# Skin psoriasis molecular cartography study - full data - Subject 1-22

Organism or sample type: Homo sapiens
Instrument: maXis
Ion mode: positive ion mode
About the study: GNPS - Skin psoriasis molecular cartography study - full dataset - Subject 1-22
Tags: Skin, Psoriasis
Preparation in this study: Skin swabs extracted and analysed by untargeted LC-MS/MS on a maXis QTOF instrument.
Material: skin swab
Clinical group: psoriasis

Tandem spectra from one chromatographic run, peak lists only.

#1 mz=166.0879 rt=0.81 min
strong (>30%): 120.0802 166.0868
medium (5-30%): 121.0842 131.0458

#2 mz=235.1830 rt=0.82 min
strong (>30%): 235.1803
medium (5-30%): 86.0988 188.0769 204.9184

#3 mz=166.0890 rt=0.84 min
strong (>30%): 120.0805 166.0857
weak (<5%): 121.0813 131.0462 144.0002

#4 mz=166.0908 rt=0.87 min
strong (>30%): 120.0811
medium (5-30%): 121.0852 149.0573
weak (<5%): 84.9585 103.0556 125.9843 148.0709 162.0032

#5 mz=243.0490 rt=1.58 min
strong (>30%): 243.0485
medium (5-30%): 134.9172 183.0997 218.9522
weak (<5%): 182.0789

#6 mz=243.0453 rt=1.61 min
strong (>30%): 243.0461
medium (5-30%): 183.1092

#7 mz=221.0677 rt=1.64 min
strong (>30%): 147.0311 157.0486 158.0490 175.0596 185.0462
medium (5-30%): 82.0351 115.0588 129.0108 133.0465 139.0031 148.0265 157.0105 175.0169 175.0881 185.1198 186.0471 198.9570 203.0536

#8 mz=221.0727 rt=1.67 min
strong (>30%): 147.0269 157.0162 157.0490 175.0601 185.0459 203.0522
medium (5-30%): 111.0070 129.0188 139.0027 175.0193 188.0578

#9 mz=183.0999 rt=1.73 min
strong (>30%): 159.9679 183.0991
medium (5-30%): 113.9558 115.9802 141.9581 155.1118 166.0972 177.9539 177.9902
weak (<5%): 131.9768

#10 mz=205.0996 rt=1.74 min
strong (>30%): 188.0725 205.0961
medium (5-30%): 144.0840 146.0577 160.0755 170.0542 189.0665 190.0768
weak (<5%): 187.0746

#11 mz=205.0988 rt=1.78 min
strong (>30%): 188.0702
medium (5-30%): 132.0839 146.0607 170.0664 189.0741 205.0959

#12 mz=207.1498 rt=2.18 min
strong (>30%): 207.1503
medium (5-30%): 149.0583 162.0580 181.1381

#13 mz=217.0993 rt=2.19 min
strong (>30%): 144.0803 183.1007 217.0997
medium (5-30%): 145.0821 156.0704 163.1079 171.0271 182.0474 190.0046 199.0617 199.1246
weak (<5%): 195.1860

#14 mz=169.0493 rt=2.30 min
strong (>30%): 169.0528
medium (5-30%): 79.0527 84.9537 109.0297 111.0106 123.1153 141.0594 153.0721

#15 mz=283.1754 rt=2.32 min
strong (>30%): 133.0857 177.0966 223.0911 239.1381 283.1722
medium (5-30%): 89.0597 176.0049 195.1111 204.9831 221.0435 221.1326 226.9325

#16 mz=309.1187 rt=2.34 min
strong (>30%): 117.0884 135.1027
medium (5-30%): 86.0320 97.1039 113.0224 115.0774 118.0943 125.1350 129.0174 181.0476 183.0281 219.0533 220.0538 242.0417 245.1003 263.1163 268.0609 288.1898

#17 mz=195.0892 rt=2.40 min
strong (>30%): 195.0877
medium (5-30%): 183.0341

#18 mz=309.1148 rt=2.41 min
strong (>30%): 135.1026 263.1190
medium (5-30%): 113.0255 117.0898 129.0382 155.0322 157.0549 173.0429 201.0376 219.0481 229.0167 245.1045 261.0282 274.0254 291.1093 309.1163

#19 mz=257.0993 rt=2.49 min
strong (>30%): 257.0987
medium (5-30%): 97.1008
weak (<5%): 175.1089 231.9164

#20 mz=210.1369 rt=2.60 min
strong (>30%): 210.1356
medium (5-30%): 164.0932 168.1050 192.1222 193.1323
weak (<5%): 125.0673 127.0638 150.0667 151.0766 161.8021 176.1065 177.1161 187.1171 191.0641

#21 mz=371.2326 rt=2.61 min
strong (>30%): 177.1119 294.9114 371.2337
medium (5-30%): 119.0294 133.0808 221.1359 239.1452 255.9316 261.0006 309.1335 317.0786 336.1166 369.2945

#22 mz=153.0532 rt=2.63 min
strong (>30%): 153.0514
medium (5-30%): 93.0336 125.0482

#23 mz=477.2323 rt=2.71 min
strong (>30%): 459.2798 477.2284
medium (5-30%): 89.0575 133.0497 177.1143 221.1376 245.1171 263.1279 296.1046 335.1310 364.8122 398.2524 460.2821 474.2275
weak (<5%): 149.0630 185.0468 327.1991 443.0779

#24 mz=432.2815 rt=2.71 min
strong (>30%): 133.0856 415.2611 416.2594 432.2773
medium (5-30%): 89.0576 90.8583 134.0914 177.1104 195.1219 199.1294 210.9243 256.9835 259.0870 265.1594 327.1991 335.2109 417.2532 429.2830

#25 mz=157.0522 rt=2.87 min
strong (>30%): 133.0511 157.0490
medium (5-30%): 129.0137 134.0557 139.1113 151.9811

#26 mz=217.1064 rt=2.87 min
strong (>30%): 173.0814 217.1099
medium (5-30%): 81.0372 101.0637 129.0600 160.0125 199.1022

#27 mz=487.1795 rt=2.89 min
strong (>30%): 271.0794
medium (5-30%): 239.0859 272.0811
weak (<5%): 240.0956

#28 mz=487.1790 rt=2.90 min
strong (>30%): 271.0785
medium (5-30%): 239.0936 243.0446 251.1807 259.0830 272.0790 327.2058
weak (<5%): 273.0816 341.0752

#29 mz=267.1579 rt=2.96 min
strong (>30%): 267.1559
medium (5-30%): 157.0128 157.0454 166.0525 203.0868 241.0195 249.1092 250.0388 265.1074 265.1374
weak (<5%): 205.0513

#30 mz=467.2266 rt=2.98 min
strong (>30%): 467.2299
medium (5-30%): 168.0373 181.0518 192.0108 233.0401 266.8782 404.0525
weak (<5%): 209.0776 253.0617 278.8247 293.0141 345.1614 408.1843 425.2803 438.9681
